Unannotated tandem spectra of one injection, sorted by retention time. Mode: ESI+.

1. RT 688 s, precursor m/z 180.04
53.0389 9
56.9652 100
97.9911 10
105.0333 33
116.0023 15
134.0125 4

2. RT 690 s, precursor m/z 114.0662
80.0974 1
86.0597 6
86.0710 11
114.0657 100

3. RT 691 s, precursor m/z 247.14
60.0558 10
70.0650 94
71.0486 5
74.0239 9
84.0444 5
115.0870 8
116.0713 17
124.0867 11
158.0927 4
175.1183 23
187.1087 10
188.0905 19
247.1408 100

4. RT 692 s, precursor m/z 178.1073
58.0655 15
59.0731 7
60.0810 24
70.8780 4
73.0283 14
85.8737 3
102.0910 25
119.0338 7
178.1082 100

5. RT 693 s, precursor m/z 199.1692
53.0023 9
55.0545 17
69.0701 100
84.0810 6
111.1165 65

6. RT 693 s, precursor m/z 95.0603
53.9978 96
54.0343 57
68.0497 20
95.0601 100

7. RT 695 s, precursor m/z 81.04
53.9979 32
54.0344 100

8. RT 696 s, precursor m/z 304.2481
53.0023 5
55.0544 12
69.0701 78
111.1165 100
199.1685 13

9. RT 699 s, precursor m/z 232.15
58.0391 5
77.9489 7
84.0811 56
85.0843 47
125.1117 6
127.0873 9
128.0906 9
232.1469 100

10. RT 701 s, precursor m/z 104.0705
57.0337 27
58.0652 100
86.0597 28
104.0704 34

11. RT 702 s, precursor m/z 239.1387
56.0498 10
80.0498 4
84.0810 100
110.0600 33
130.0868 18
163.0754 6
168.9497 4
193.1324 9
194.0855 5
239.1375 39

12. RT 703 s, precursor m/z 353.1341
58.0290 4
80.0492 22
85.0287 6
98.0598 7
118.0652 19
146.0601 11
177.1022 100

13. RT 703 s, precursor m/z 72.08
55.0544 35
56.0498 2
57.0574 18
72.0810 100

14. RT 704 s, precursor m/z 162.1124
55.0547 4
57.0700 5
60.0810 4
67.0543 29
70.0649 4
85.0286 5
85.0649 64
98.0602 18
98.0961 8
103.0387 4
116.0711 3
116.1067 61
144.0652 4
149.1335 4
162.1116 100

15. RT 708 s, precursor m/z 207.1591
55.0547 12
57.0700 35
83.0600 8
89.0596 100
95.8767 6
101.0964 8
107.0719 6
124.0880 9
131.8495 6
133.0858 24
145.1222 7
151.0959 12
189.0191 8
191.8985 7

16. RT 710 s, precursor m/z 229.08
70.0649 100
132.0652 11

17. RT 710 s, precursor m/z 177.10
80.0491 98
98.0601 29
136.0484 27
177.1024 100

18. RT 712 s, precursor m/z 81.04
53.9978 30
54.0343 100

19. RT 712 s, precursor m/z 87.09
53.0389 12
58.0655 4
70.0651 100
87.0920 20

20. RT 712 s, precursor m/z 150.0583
58.9952 11
62.9900 4
72.0445 15
73.0282 12
77.0057 5
105.0008 100
132.0651 10
133.0320 43

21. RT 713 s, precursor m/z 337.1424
85.0285 100
157.0496 23
157.2028 6
337.1433 53

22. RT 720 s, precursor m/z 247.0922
55.0183 6
56.0498 12
73.0283 7
84.0446 100
84.0803 5
100.0394 10
101.0232 13
118.0494 23
124.0867 16
130.0502 47
138.0555 22
147.0769 7
184.0611 5
212.0549 6

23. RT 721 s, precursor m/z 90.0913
70.0651 12
72.0806 100
90.0913 52

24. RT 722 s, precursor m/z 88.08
70.0651 100
71.0492 5

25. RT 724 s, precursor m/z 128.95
56.0498 12
83.0606 100

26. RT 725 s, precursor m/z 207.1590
55.0547 7
57.0700 32
63.0559 5
70.0649 6
73.0650 8
77.0603 6
83.0600 7
89.0595 100
101.0954 14
133.0859 25
151.0977 10

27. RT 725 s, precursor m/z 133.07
64.9272 11
88.0589 8
90.0553 58
91.0527 13
91.0580 100
109.9492 10

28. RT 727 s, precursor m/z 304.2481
53.0027 6
55.0547 12
69.0700 79
111.1163 100
199.1683 11

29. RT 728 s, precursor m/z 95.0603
53.9978 97
54.0343 52
68.0496 22
95.0601 100

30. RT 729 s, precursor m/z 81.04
53.9977 17
54.0343 100
58.0894 4

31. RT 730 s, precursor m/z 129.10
56.0498 12
83.0607 100

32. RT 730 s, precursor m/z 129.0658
56.0498 15
83.0607 100
129.0654 17

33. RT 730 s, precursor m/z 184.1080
58.0651 5
67.0414 4
68.0497 16
70.0649 8
72.0805 5
84.0803 5
95.0601 19
97.0757 4
109.0764 78
110.0840 100
111.0920 4
123.0915 25
140.1182 26
184.1082 92

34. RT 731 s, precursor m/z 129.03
56.0497 11
83.0606 100

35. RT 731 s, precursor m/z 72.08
55.0547 35
56.0498 2
57.0574 20
72.0810 100

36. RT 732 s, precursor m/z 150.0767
60.0448 6
72.0445 61
73.0283 4
74.0680 3
85.0286 4
86.0597 4
97.0276 4
114.0553 3
119.0350 3
132.0650 49
133.0509 5
150.0772 100

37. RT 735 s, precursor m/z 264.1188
73.0284 7
90.0549 43
132.0767 100
264.1201 63

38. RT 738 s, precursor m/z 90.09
70.0650 11
72.0806 100
90.0913 46

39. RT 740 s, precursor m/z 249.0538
58.9953 57
76.0395 4
86.9895 5
88.0393 5
100.0213 79
116.0166 36
128.9529 7
146.0269 7
162.0219 5
191.0416 9
203.0471 100

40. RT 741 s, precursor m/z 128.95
56.0499 10
83.0601 100

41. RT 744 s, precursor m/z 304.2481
53.0027 6
55.0544 13
69.0700 83
111.1164 100
199.1683 13

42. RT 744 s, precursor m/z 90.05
70.0651 10
72.0805 100

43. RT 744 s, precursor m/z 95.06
53.9978 87
54.0343 58
68.0497 14
95.0601 100

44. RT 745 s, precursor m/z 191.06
70.0288 5
85.0837 4
91.0544 12
117.0571 9
118.0653 5
128.0906 9
146.0603 100
191.0592 12

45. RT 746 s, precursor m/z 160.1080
55.0545 31
56.0499 8
59.0496 8
60.0560 12
72.0805 6
82.0653 7
83.0492 10
100.0756 46
101.0600 48
118.0860 9
125.0706 2
160.1084 100

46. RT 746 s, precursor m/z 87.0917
53.0389 10
70.0651 100
87.0919 16

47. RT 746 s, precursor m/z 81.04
53.9978 30
54.0343 100

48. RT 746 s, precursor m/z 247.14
55.0543 4
56.0498 4
70.0650 10
72.0555 7
82.0652 37
84.0810 8
124.0868 21
125.0706 6
187.1186 9
196.8878 5
229.1304 28
247.1405 100

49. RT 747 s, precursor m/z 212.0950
53.0023 2
58.0653 16
59.0490 2
70.0650 1
72.0807 11
88.0756 4
90.0915 7
123.0110 12
168.0686 4
212.0960 100

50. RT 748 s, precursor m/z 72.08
55.0548 41
56.0498 2
57.0575 19
72.0811 100

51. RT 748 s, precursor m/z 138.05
94.0650 97
95.0601 26
110.0596 100
110.0718 18

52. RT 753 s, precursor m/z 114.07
72.0445 13
86.0597 47
86.0712 100
104.0813 25

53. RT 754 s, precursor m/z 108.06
81.0447 100

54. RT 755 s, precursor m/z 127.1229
58.0651 11
84.0810 100
127.1227 11

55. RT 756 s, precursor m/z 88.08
53.0389 5
70.0650 100
71.0492 5

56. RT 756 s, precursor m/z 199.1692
53.0027 7
55.0547 15
69.0700 100
111.1163 67
181.0711 6

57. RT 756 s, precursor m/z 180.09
53.0390 16
56.9652 100
80.9479 8
97.9911 10
105.0336 79
116.0023 11
180.0883 17

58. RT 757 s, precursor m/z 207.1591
53.0027 5
55.0547 8
57.0700 38
89.0594 100
101.0964 12
107.0709 7
133.0859 16
151.0977 11
177.9505 7

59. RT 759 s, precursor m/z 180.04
53.0390 20
56.9652 100
97.9911 9
105.0333 59
116.0023 17

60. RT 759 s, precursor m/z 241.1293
69.0335 6
83.0606 22
86.0596 8
93.0445 14
94.0286 4
95.0601 16
110.0717 100
125.1077 6
156.0776 75
224.1023 8

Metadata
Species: Homo sapiens
Instrument: Q Exactive
Run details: smoking: ExSmoker; method: pHILIC, Q Exactive, positive mode MS/MS; clinical group: resistant hypertension patients; material: urine; extract: chloroform/methanol/water (1:3:1)
Study: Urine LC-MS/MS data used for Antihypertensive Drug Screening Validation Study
